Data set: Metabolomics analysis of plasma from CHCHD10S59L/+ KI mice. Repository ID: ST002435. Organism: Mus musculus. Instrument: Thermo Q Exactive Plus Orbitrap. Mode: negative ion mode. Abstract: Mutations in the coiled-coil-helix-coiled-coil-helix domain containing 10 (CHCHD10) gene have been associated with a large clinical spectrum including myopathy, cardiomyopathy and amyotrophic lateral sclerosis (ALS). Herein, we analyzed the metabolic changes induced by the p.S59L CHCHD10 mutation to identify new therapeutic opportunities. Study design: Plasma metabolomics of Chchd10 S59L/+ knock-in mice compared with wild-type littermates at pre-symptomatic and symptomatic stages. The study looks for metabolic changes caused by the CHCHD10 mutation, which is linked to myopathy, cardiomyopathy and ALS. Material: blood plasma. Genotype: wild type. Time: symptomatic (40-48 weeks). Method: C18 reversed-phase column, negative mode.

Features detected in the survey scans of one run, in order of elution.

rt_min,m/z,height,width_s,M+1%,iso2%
14.05,299.260,3.0e5,4,24,-
14.05,417.263,2.7e5,3,35,-
14.05,666.427,1.9e5,6,-,-
14.05,622.335,4.0e5,7,-,-
14.06,89.023,8.2e5,34,-,-
14.06,651.264,7.1e5,7,-,-
14.06,732.409,3.0e5,5,-,-
14.06,401.291,2.6e5,3,-,-
14.06,854.223,1.9e5,6,-,-
14.06,443.302,1.6e5,3,-,-
14.06,571.343,4.3e5,3,40,-
14.06,375.185,1.7e5,14,-,-
14.07,644.243,5.7e5,5,33,-
14.07,271.228,5.1e5,26,-,-
14.07,712.231,3.6e5,6,-,-
14.07,704.416,2.1e5,3,-,-
14.07,555.351,6.8e5,8,21,-
14.10,241.217,3.6e5,3,11,-
14.11,341.143,5.7e5,3,19,-
14.11,61.987,2.3e5,55,-,-
14.11,371.176,1.6e5,2,-,-
14.11,309.205,1.8e5,3,-,-
14.12,285.208,5.2e5,3,18,-
14.13,592.363,8.5e5,11,36,-
14.13,102.956,4.4e5,6,-,-
14.13,313.239,3.9e5,3,23,-
14.14,491.323,3.4e5,3,31,-
14.14,299.223,2.3e5,3,23,-
14.15,727.461,3.9e5,5,-,-
14.15,427.159,3.6e5,3,-,-
14.15,457.192,3.4e5,3,28,-
14.15,694.431,3.3e5,7,42,-
14.15,463.209,1.0e6,3,29,6
14.15,525.179,2.3e5,3,40,-
14.15,599.184,2.3e5,3,32,-
14.15,428.162,1.7e5,2,-,-
14.15,794.446,1.7e5,6,-,-
14.16,531.196,4.8e5,2,24,-
14.16,593.167,1.8e5,2,32,-
14.16,726.458,9.9e5,6,-,-
14.16,455.302,2.5e5,3,33,-
14.17,527.356,3.0e5,11,-,-
14.17,100.925,4.1e5,3,-,-
14.17,480.310,3.6e5,5,27,-
14.17,433.191,3.3e5,3,38,-
14.18,439.209,8.4e5,3,25,8
14.18,403.159,5.3e5,3,25,-
14.18,507.196,3.7e5,2,27,-
14.18,501.179,2.4e5,2,30,-
14.18,575.184,1.7e5,2,-,-
14.18,432.162,1.7e5,2,-,-
14.19,526.352,9.7e5,13,-,-
14.20,299.260,7.4e5,3,22,-
14.20,401.291,5.3e5,2,24,-
14.20,704.416,3.2e5,7,41,-
14.20,487.305,2.0e5,2,-,-
14.20,594.341,1.6e5,14,36,-
14.20,419.317,5.5e5,3,34,-
14.20,114.989,2.0e5,20,-,-
14.20,407.248,1.8e5,4,-,-
14.21,687.159,1.9e5,4,39,-
14.21,483.196,1.0e6,3,23,-
14.21,477.179,8.5e5,3,23,-
14.21,613.154,4.4e5,4,-,-
14.21,571.290,3.8e5,23,-,-
14.21,325.239,3.1e5,3,29,-
14.21,649.444,3.0e5,2,49,-
14.21,331.123,2.2e5,8,-,-
14.21,806.218,1.6e5,11,-,-
14.22,551.184,5.3e5,3,25,12
14.22,545.166,4.7e5,4,-,-
14.22,427.164,3.8e5,3,-,-
14.22,619.171,3.3e5,3,34,-
14.22,466.167,3.0e5,4,31,-
14.22,581.456,2.6e5,2,36,-
14.22,643.426,2.5e5,2,47,-
14.22,377.164,1.9e5,3,-,-
14.22,711.415,1.9e5,3,62,-
14.22,717.431,1.9e5,2,64,-
14.22,393.214,1.8e5,3,33,-
14.22,429.160,1.7e5,3,-,-
14.22,785.418,1.8e5,2,-,-
14.23,690.436,2.6e5,5,44,-
14.23,681.142,2.0e5,5,28,-
14.24,100.932,2.6e5,7,-,-
14.24,184.915,3.4e5,31,-,-
14.24,408.162,2.4e5,5,-,-
14.24,469.318,1.8e5,2,-,-
14.26,354.302,1.9e5,3,34,-
14.27,580.363,2.3e5,10,-,-
14.28,508.877,2.3e5,8,-,-
14.28,238.932,1.8e5,17,-,-
14.28,334.907,1.7e5,7,-,-
14.28,644.852,1.7e5,8,-,-
14.28,102.956,4.9e5,15,-,-
14.28,100.925,4.2e5,5,12,-
14.28,429.301,1.9e5,3,32,-
14.28,656.886,2.3e5,7,-,-
14.29,830.593,1.8e5,25,-,-
14.29,433.333,8.2e5,3,29,6
14.29,114.933,7.7e5,22,-,-
14.29,328.904,2.4e5,9,-,-
14.30,576.865,1.7e5,8,-,-
14.30,650.869,2.9e5,8,-,-
14.30,501.321,1.7e5,3,46,-
14.31,514.894,7.0e5,9,-,-
14.31,491.323,6.8e5,3,31,-
14.31,396.892,3.1e5,7,-,-
14.31,342.873,1.7e5,9,-,-
14.31,802.562,1.7e5,13,61,-
14.32,327.255,2.0e5,3,-,-
14.32,446.907,1.0e6,9,-,-
14.32,100.925,5.1e5,7,-,-
14.32,582.882,5.0e5,8,-,-
14.32,752.473,1.6e5,5,-,-
14.32,588.899,4.2e5,9,14,-
14.32,440.890,2.9e5,7,-,-
14.32,718.857,2.1e5,6,-,-
14.32,260.902,2.0e5,11,-,-
14.32,832.608,1.9e5,12,-,-
14.33,854.568,3.3e5,6,29,-
14.33,636.388,5.6e5,7,36,15
14.33,362.941,3.1e5,11,-,-
14.33,698.426,2.1e5,4,32,-
14.35,552.368,5.2e5,9,-,-
14.35,594.378,2.5e5,6,36,-
14.36,847.548,1.9e5,6,-,-
14.36,585.358,2.6e5,2,47,-
14.37,499.413,3.5e5,2,37,-
14.37,341.306,2.1e5,2,23,-
14.37,553.372,1.9e5,7,-,-
14.38,90.932,2.5e5,14,-,-
14.38,159.946,1.6e5,11,-,-
14.38,329.249,8.1e5,2,24,-
14.38,173.925,5.0e5,10,-,-
14.38,429.302,2.3e5,3,39,-
14.38,299.223,1.9e5,5,-,-
14.39,421.297,2.2e5,3,36,-
14.39,560.330,2.3e5,6,39,-
14.39,708.282,1.7e5,6,-,-
14.40,308.260,2.5e5,2,-,-
14.40,256.156,6.3e5,8,21,-
14.40,638.357,5.8e5,6,-,-
14.40,640.293,5.4e5,6,-,-
14.40,773.329,3.8e5,7,31,-
14.40,626.322,2.4e5,6,29,-
14.40,722.462,2.2e5,5,-,-
14.41,698.321,5.6e5,6,-,-
14.41,242.176,2.2e5,3,-,-
14.42,508.341,9.5e5,6,-,-
14.42,395.278,3.6e5,3,27,-
14.42,187.941,2.6e5,11,-,-
14.42,377.273,5.2e5,45,-,-
14.42,641.296,2.9e5,5,-,-
14.42,722.297,2.4e5,5,-,-
14.43,558.334,7.7e5,6,31,-
14.43,834.296,2.5e5,6,-,-
14.43,772.326,1.1e6,7,-,-
14.43,654.309,6.8e5,6,35,15
14.43,224.129,6.6e5,6,-,-
14.43,766.309,4.7e5,6,29,-
14.43,840.314,4.0e5,7,39,-
14.43,509.344,2.6e5,6,-,-
14.43,699.326,2.1e5,5,26,-
14.44,622.374,2.3e5,6,-,-
14.44,401.310,2.4e5,19,35,-
14.44,850.547,1.9e5,8,-,-
14.45,442.167,3.6e5,7,35,-
14.45,846.585,1.8e5,4,-,-
14.45,403.164,4.1e5,4,-,-
14.46,437.201,2.2e5,5,-,-
14.47,459.196,1.1e6,3,-,-
14.47,533.456,3.8e5,2,32,-
14.47,601.444,3.2e5,2,51,-
14.47,669.431,2.7e5,2,41,-
14.47,595.426,2.5e5,2,38,-
14.47,301.239,1.6e5,3,-,-
14.47,521.166,6.0e5,3,24,-
14.47,595.171,4.6e5,3,20,-
14.47,663.414,2.5e5,3,64,25
14.47,341.270,2.0e5,3,-,-
14.47,369.214,2.0e5,3,-,-
14.47,731.402,1.9e5,2,41,-
14.48,453.179,8.3e5,3,22,-
14.48,527.183,6.6e5,3,23,-
14.48,589.154,4.2e5,4,21,-
14.48,353.164,2.7e5,3,-,-
14.48,400.156,2.5e5,5,27,-
14.48,610.392,2.4e5,2,64,-
14.48,281.143,2.4e5,13,-,-
14.48,663.159,2.4e5,4,23,-
14.48,657.141,2.2e5,5,29,-
14.48,305.249,7.1e5,3,20,-
14.48,460.200,3.0e5,3,-,-
14.49,725.129,1.7e5,5,-,-
14.49,399.255,5.7e5,3,31,-
14.49,299.223,1.7e5,2,-,-
14.50,447.333,4.5e5,2,24,-
14.51,384.162,3.2e5,8,-,-
14.51,329.249,5.6e5,2,21,-
